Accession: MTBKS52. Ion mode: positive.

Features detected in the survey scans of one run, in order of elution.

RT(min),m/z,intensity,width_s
0.92,111.041,4.9e1,2
0.93,1389.413,4.2e1,2
0.94,109.028,5.8e1,2
0.94,1048.301,5.0e1,2
0.94,115.040,4.9e1,4
0.94,112.050,4.6e1,3
0.94,1569.468,4.2e1,2
0.94,941.789,3.5e1,2
0.94,204.086,3.2e1,3
0.94,886.252,3.0e1,3
0.94,1268.889,2.9e1,2
0.94,1391.421,2.9e1,2
0.94,1174.402,1.7e1,2
0.95,541.134,5.7e1,4
0.95,448.166,3.9e1,2
0.95,381.650,3.7e1,4
0.95,322.083,3.3e1,3
0.95,645.170,2.6e1,3
0.95,1742.548,2.4e1,2
0.95,189.041,2.1e1,5
0.96,462.188,4.4e1,4
0.96,174.076,4.3e1,2
0.96,697.222,3.0e1,3
0.96,643.168,5.9e1,4
0.96,775.130,3.9e1,4
0.97,861.121,4.3e1,4
0.97,1202.238,3.9e1,3
0.97,332.136,3.2e1,4
0.97,304.150,2.4e1,5
0.98,837.132,5.7e1,7
0.98,185.010,5.4e1,4
0.98,799.121,4.2e1,6
0.98,457.010,4.0e1,4
0.98,889.020,1.4e1,5
0.99,897.076,3.7e1,5
0.99,553.057,3.6e1,5
0.99,463.063,2.6e1,4
0.99,912.037,2.3e1,4
0.99,995.053,2.1e1,3
0.99,972.046,1.2e1,5
1.00,264.018,4.9e1,5
1.00,531.064,3.1e1,7
1.00,397.042,3.1e1,10
1.00,495.010,3.0e1,3
1.01,576.105,3.3e1,4
1.01,174.891,2.9e1,5
1.01,210.944,2.7e1,3
1.01,157.011,2.3e1,3
1.01,805.171,3.3e1,5
1.01,860.106,3.0e1,4
1.03,499.110,3.1e1,6
1.03,799.130,3.0e1,3
1.04,739.163,4.3e1,4
1.04,335.059,2.5e1,6
1.04,305.997,2.2e1,6
1.04,433.008,1.9e1,3
1.04,838.131,1.8e1,2
1.05,307.081,1.6e1,4
1.05,385.076,1.4e1,5
1.06,275.992,4.7e1,11
1.07,707.233,1.5e1,3
1.07,396.036,5.9e1,8
1.10,264.021,2.6e1,6
1.10,261.049,2.6e1,6
1.10,291.014,1.1e1,4
1.11,143.035,2.3e1,10
1.11,205.952,2.1e1,7
1.11,280.944,1.4e1,7
1.12,127.039,2.6e1,16
1.12,334.971,1.4e1,6
1.13,157.014,3.4e1,11
1.13,169.012,3.1e1,8
1.13,227.015,1.6e1,4
1.14,229.976,2.0e1,6
1.16,247.043,4.8e1,10
1.16,276.115,4.7e1,3
1.16,205.955,2.2e1,3
1.16,138.056,2.1e1,8
1.16,323.974,1.2e1,3
1.18,139.040,3.1e1,8
1.18,362.999,3.0e1,6
1.18,455.104,1.4e1,3
1.20,128.951,1.7e1,9
1.20,259.966,1.7e1,7
1.21,113.964,2.1e1,16
1.23,130.964,1.6e1,5
1.23,157.011,2.1e1,4
1.23,130.969,1.5e1,6
1.24,383.084,4.0e1,2
1.27,141.962,2.9e1,4
1.27,514.132,2.6e1,5
1.28,383.073,2.6e1,4
1.29,152.058,3.8e1,5
1.30,460.195,3.1e1,3
1.31,356.153,3.1e1,3
1.31,101.027,1.6e1,6
1.31,279.032,1.2e1,4
1.32,136.062,5.6e1,4
1.32,130.088,2.6e1,2
1.32,143.031,1.6e1,4
